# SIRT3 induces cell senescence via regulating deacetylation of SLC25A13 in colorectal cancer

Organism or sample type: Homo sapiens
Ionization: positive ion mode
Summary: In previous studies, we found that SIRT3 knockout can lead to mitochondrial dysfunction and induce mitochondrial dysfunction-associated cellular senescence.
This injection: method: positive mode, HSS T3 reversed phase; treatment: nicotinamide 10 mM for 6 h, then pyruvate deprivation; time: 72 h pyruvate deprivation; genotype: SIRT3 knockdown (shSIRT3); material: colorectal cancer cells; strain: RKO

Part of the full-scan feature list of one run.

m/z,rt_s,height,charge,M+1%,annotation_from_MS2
357.2977,699,3.2e7,1,25,MG 18:1; C21H40O4 [M+H]+
452.2745,699,1.9e7,1,22,LPE 16:1; C21H42NO7P [M+H]+
339.2873,699,1.0e7,1,25,C21H39O3+
265.2510,699,7.1e6,1,17,
540.4226,700,1.3e7,1,36,
415.2091,701,2.0e8,1,27,
437.1909,701,5.0e7,1,27,
432.2355,701,4.3e7,1,26,
281.1367,701,6.3e6,1,15,C15H21O5+
460.2667,701,4.0e7,1,28,C26H38NO6+
453.1646,701,1.5e7,1,26,
215.1565,703,3.4e7,1,12,
84.0810,703,2.6e7,-,-,C5H10N+
231.1513,704,1.3e7,1,12,C11H23N2OS+
434.3368,704,7.8e6,1,27,
518.3214,706,1.2e7,1,32,LPC 18:3; C26H48NO7P [M+H]+
452.2745,707,3.5e7,1,25,LPE 16:1; C21H42NO7P [M+H]+
147.0909,707,1.8e7,-,-,C9H11N2+
510.3527,707,6.4e6,1,28,
147.0909,712,1.9e7,-,-,C9H11N2+
480.3422,712,1.2e7,1,27,C24H51NO6P+
494.3216,713,2.1e8,1,27,
516.3032,714,1.8e7,1,28,
478.2902,715,2.1e7,1,26,
243.2543,715,1.1e7,2,36,
124.0864,715,7.9e6,-,-,
485.5013,715,6.1e6,1,42,C30H65N2O2+
526.2900,716,3.2e7,1,31,LPE 22:6; C27H44NO7P [M+H]+
502.2901,720,4.9e7,1,30,
407.3832,720,6.7e6,1,25,
520.3371,721,4.9e7,1,30,LPC 18:2; C26H50NO7P [M+H]+
478.2903,722,2.9e7,1,27,
568.3365,722,1.7e7,1,35,LPC 22:6; C30H50NO7P [M+H]+
568.4538,722,1.0e7,1,38,
528.3057,722,1.0e7,1,34,LPE 22:5; C27H46NO7P [M+H]+
147.0909,724,3.1e7,-,-,C9H11N2+
174.1269,724,2.5e7,1,13,2;2;4-Trimethyl-1;2-dihydroquinoline; C12H15N [M+H]+
482.3216,727,4.5e7,1,26,
544.3368,727,2.8e7,1,31,LPC 20:4; C28H50NO7P [M+H]+
98.5120,727,6.6e6,-,-,
110.0198,728,3.3e7,-,-,
257.2698,729,7.8e6,2,35,
111.0200,730,1.7e7,-,-,
280.2618,730,1.3e7,1,19,
504.3053,730,7.6e6,-,-,
466.2902,730,7.0e6,1,25,C22H45NO7P+
369.3495,731,8.4e7,1,29,
147.0909,731,8.2e7,-,-,C9H11N2+
520.3371,731,7.3e7,1,29,LPC 18:2; C26H50NO7P [M+H]+
508.3371,731,9.2e6,1,31,
352.2891,731,7.6e6,2,47,
272.1992,731,7.4e6,1,18,C18H26NO+
342.2759,731,7.2e6,2,38,
329.2681,731,6.4e6,2,37,
200.1998,732,3.3e7,1,14,
732.5494,733,8.7e7,1,44,
786.5959,733,7.4e7,1,48,PC 36:2; C44H84NO8P [M+H]+
758.5646,733,4.5e7,1,46,PC 34:2; C42H80NO8P [M+H]+
704.5183,733,3.7e7,1,39,PC 30:1; C38H74NO8P [M+H]+
703.5705,733,2.6e7,1,45,
756.5488,733,1.6e7,1,49,PC 34:3; C42H78NO8P [M+H]+
454.2901,733,1.4e7,1,24,LPE 16:0; C21H44NO7P [M+H]+
701.5548,733,1.2e7,1,40,SM 34:2;O2; C39H77N2O6P [M+H]+
675.5393,733,9.7e6,1,43,SM 32:1;O2; C37H75N2O6P [M+H]+
760.5807,734,1.6e8,1,45,PC 34:1; C42H82NO8P [M+H]+
730.5337,734,5.3e7,1,45,PC 32:2; C40H76NO8P [M+H]+
343.2839,734,1.5e7,2,46,
437.3711,734,1.1e7,1,30,
718.5333,734,1.1e7,1,43,
724.5228,734,9.2e6,1,42,C41H75NO7P+
784.5793,734,7.6e6,1,50,
702.5034,734,6.9e6,1,45,PC 30:2; C38H72NO8P [M+H]+
84.5084,734,6.6e6,-,-,
744.5850,734,6.6e6,1,48,
147.0909,734,8.2e7,-,-,C9H11N2+
706.5334,734,1.6e7,1,40,
744.5487,734,1.5e7,1,45,
718.5697,734,1.1e7,-,-,PC O-32:1; C40H80NO7P [M+H]+
504.3056,737,8.8e6,1,31,LPE 20:3; C25H46NO7P [M+H]+
147.0909,738,9.0e7,-,-,C9H11N2+
122.0960,738,1.8e7,-,-,C8H12N+
148.0861,739,1.0e7,-,-,
228.1945,740,1.2e7,1,14,C13H26NO2+
226.1788,740,6.5e6,1,14,
244.1893,740,6.3e6,1,17,C13H26NO3+
282.2774,740,1.1e7,-,-,
84.0810,740,7.7e6,-,-,
108.0806,740,7.3e6,-,-,C7H10N+
136.1114,740,6.5e6,-,-,C9H14N+
334.3084,741,1.1e7,1,24,C22H40NO+
214.2153,741,7.7e6,-,-,C13H28NO+
454.2902,745,1.9e7,1,23,LPE 16:0; C21H44NO7P [M+H]+
480.3059,746,2.8e7,1,25,LPE 18:1; C23H46NO7P [M+H]+
298.2723,746,1.2e7,1,20,
399.2483,747,1.1e7,1,19,C18H39O7P [M+H]+
147.0909,748,8.0e7,-,-,C9H11N2+
391.2818,749,8.6e6,1,24,
372.3450,749,6.3e6,1,21,C22H46NO3+
279.1574,751,9.3e7,1,18,
149.0225,751,9.2e7,1,9,
190.0488,751,9.8e6,1,12,
205.0848,751,7.9e6,-,-,
344.2597,752,2.3e7,-,-,C19H38NO2S+
496.3370,753,1.1e7,1,28,LPC 16:0; C24H50NO7P [M+H]+
782.5623,754,3.8e7,1,48,C42H82NNaO8P+
754.5313,754,2.1e7,1,45,
808.5779,754,1.7e7,1,50,
752.5157,754,1.3e7,1,48,C40H76NO8P [M+Na]+
780.5470,754,1.3e7,1,50,C42H80NNaO8P+
726.5004,754,9.3e6,1,38,C38H74NNaO8P+
147.0909,755,6.8e7,-,-,C9H11N2+
226.1578,756,1.5e8,1,17,C16H20N+
147.0909,760,7.7e7,-,-,C9H11N2+
108.0806,760,8.1e6,-,-,C7H10N+
270.2776,761,1.4e7,1,18,C17H36NO+
110.0198,762,6.7e7,-,-,
228.2310,762,1.1e7,1,13,C14H29NO [M+H]+
154.9894,762,9.7e6,-,-,
98.5120,762,8.1e6,-,-,
205.0161,762,7.4e6,-,-,
104.1069,762,1.2e7,1,5,C5H14NO+
105.0422,762,1.2e7,1,4,
182.9842,762,1.0e7,-,-,
147.0909,763,7.3e7,-,-,C9H11N2+
136.1114,765,7.8e6,-,-,C9H14N+
147.0909,766,8.7e7,-,-,C9H11N2+
298.3087,766,1.6e7,1,21,
108.0806,766,8.8e6,-,-,
303.2301,771,8.4e6,1,21,
147.0909,775,8.2e7,-,-,C9H11N2+
284.2931,775,1.2e7,1,19,
124.0865,779,7.0e7,1,6,C6H10N3+
280.2619,779,4.7e7,1,20,
336.3241,781,6.6e7,1,24,C22H41NO [M+H]+
256.2620,781,1.9e7,1,18,
376.3164,781,1.1e7,1,24,
310.3086,782,2.9e7,1,21,
329.2456,782,1.5e7,1,28,C22H33O2+
136.1114,782,8.2e6,-,-,C9H14N+
372.2909,782,6.8e6,1,21,C21H42NO2S+
147.0909,785,8.2e7,-,-,C9H11N2+
122.0960,785,2.4e7,-,-,C8H12N+
108.0806,786,9.2e6,-,-,C7H10N+
352.3189,787,7.1e6,1,21,C22H38O2 [M+NH4]+
300.2879,789,1.0e7,1,19,
305.2456,792,1.2e7,1,21,
782.5621,793,3.0e7,1,48,C42H82NNaO8P+
754.5309,793,1.7e7,1,44,
752.5154,793,1.0e7,1,45,C40H76NO8P [M+Na]+
726.4999,793,7.6e6,1,44,
808.5776,794,1.4e7,-,-,
147.0909,796,7.0e7,-,-,C9H11N2+
336.3241,796,5.4e7,1,23,C22H41NO [M+H]+
326.3034,796,1.2e7,1,24,
144.9814,796,8.3e6,-,-,
338.3397,797,5.7e8,1,24,
481.3106,797,6.4e6,1,24,
282.2199,799,1.2e7,1,22,
726.5001,802,8.1e6,1,39,
782.5623,803,3.4e7,1,48,C42H82NNaO8P+
754.5311,803,1.8e7,1,44,
808.5778,803,1.6e7,1,52,C44H84NNaO8P+
780.5467,803,1.1e7,1,49,C42H80NO8P [M+Na]+
752.5157,803,1.0e7,1,47,C40H76NO8P [M+Na]+
756.5479,803,9.1e6,-,-,
147.0909,805,9.4e7,1,10,C9H11N2+
256.2620,806,8.0e7,1,16,
282.2200,806,6.9e7,1,21,C20H28N+
148.0861,806,9.5e6,1,10,
108.0806,807,8.7e6,-,-,C7H10N+
496.3370,808,1.9e7,1,27,LPC 16:0; C24H50NO7P [M+H]+
118.0859,808,1.2e7,-,-,
703.5705,808,1.1e7,1,46,
224.1268,808,9.7e6,-,-,C12H18NO3+
98.5118,808,8.2e6,-,-,
111.0200,809,4.5e8,-,-,
112.0177,809,1.8e8,-,-,
139.9872,809,1.7e8,1,5,
131.5329,809,9.8e7,-,-,
109.5214,809,8.4e7,-,-,
102.0338,809,7.9e7,-,-,
480.3059,809,6.5e7,1,26,LPE 18:1; C23H46NO7P [M+H]+
181.0135,809,6.0e7,1,7,
207.0164,809,4.1e7,1,7,
111.5216,809,4.0e7,-,-,
167.0119,809,2.6e7,-,-,
113.0164,809,2.5e7,-,-,
181.9873,809,2.3e7,1,5,
122.5467,809,2.1e7,-,-,
223.9871,809,1.6e7,-,-,
98.0136,809,1.5e7,-,-,
153.9925,809,1.5e7,-,-,
91.5047,809,1.4e7,-,-,
90.5259,809,1.4e7,-,-,
112.5193,809,1.3e7,-,-,
111.5187,809,1.2e7,-,-,
99.5122,809,1.1e7,-,-,
132.0346,809,1.1e7,-,-,
289.1292,809,1.0e7,2,31,
81.5207,809,9.7e6,-,-,
